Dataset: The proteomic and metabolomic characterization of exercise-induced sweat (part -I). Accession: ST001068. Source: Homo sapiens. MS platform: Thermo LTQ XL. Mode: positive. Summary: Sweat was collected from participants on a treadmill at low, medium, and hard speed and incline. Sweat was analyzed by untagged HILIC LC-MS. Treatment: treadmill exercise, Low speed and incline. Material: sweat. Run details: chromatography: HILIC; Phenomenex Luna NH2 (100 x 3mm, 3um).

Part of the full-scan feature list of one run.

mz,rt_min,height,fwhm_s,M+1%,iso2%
217.104,14.43,1.5e5,2,-,-
105.042,14.58,1.7e5,7,-,-
83.060,14.59,1.4e5,4,-,-
186.880,14.60,1.7e5,1,-,-
74.060,14.61,1.8e5,13,-,-
116.070,14.64,1.9e5,2,-,-
186.871,14.64,1.6e5,2,-,-
186.887,14.64,1.4e5,2,-,-
195.122,14.66,1.4e5,3,-,-
74.060,14.68,1.4e5,9,-,-
83.060,14.72,1.4e5,3,-,-
116.070,14.72,1.3e5,4,-,-
116.070,14.86,1.8e5,3,-,-
86.096,14.87,1.3e5,4,-,-
186.854,14.87,1.3e5,1,-,-
186.872,14.92,1.4e5,1,-,-
74.060,14.92,1.6e5,7,-,-
86.096,14.95,1.5e5,6,-,-
83.060,14.99,1.5e5,3,-,-
74.060,15.00,1.3e5,9,-,-
116.070,15.01,1.6e5,18,-,-
83.060,15.08,1.3e5,2,-,-
217.104,15.08,1.5e5,1,-,-
86.096,15.21,1.4e5,4,-,-
61.039,15.25,1.3e5,3,-,-
83.060,15.27,1.4e5,2,-,-
186.879,15.28,1.3e5,1,-,-
116.070,15.29,1.4e5,9,-,-
83.060,15.31,1.4e5,3,-,-
186.872,15.31,1.3e5,1,-,-
74.060,15.39,1.4e5,7,-,-
86.096,15.43,1.5e5,3,-,-
124.087,15.43,1.6e5,4,-,-
74.060,15.49,1.3e5,2,-,-
186.864,15.53,1.5e5,2,-,-
83.060,15.54,1.3e5,6,-,-
116.070,15.55,1.6e5,31,-,-
74.060,15.55,1.3e5,8,-,-
124.087,15.55,1.3e5,6,-,-
186.871,15.56,1.6e5,4,-,-
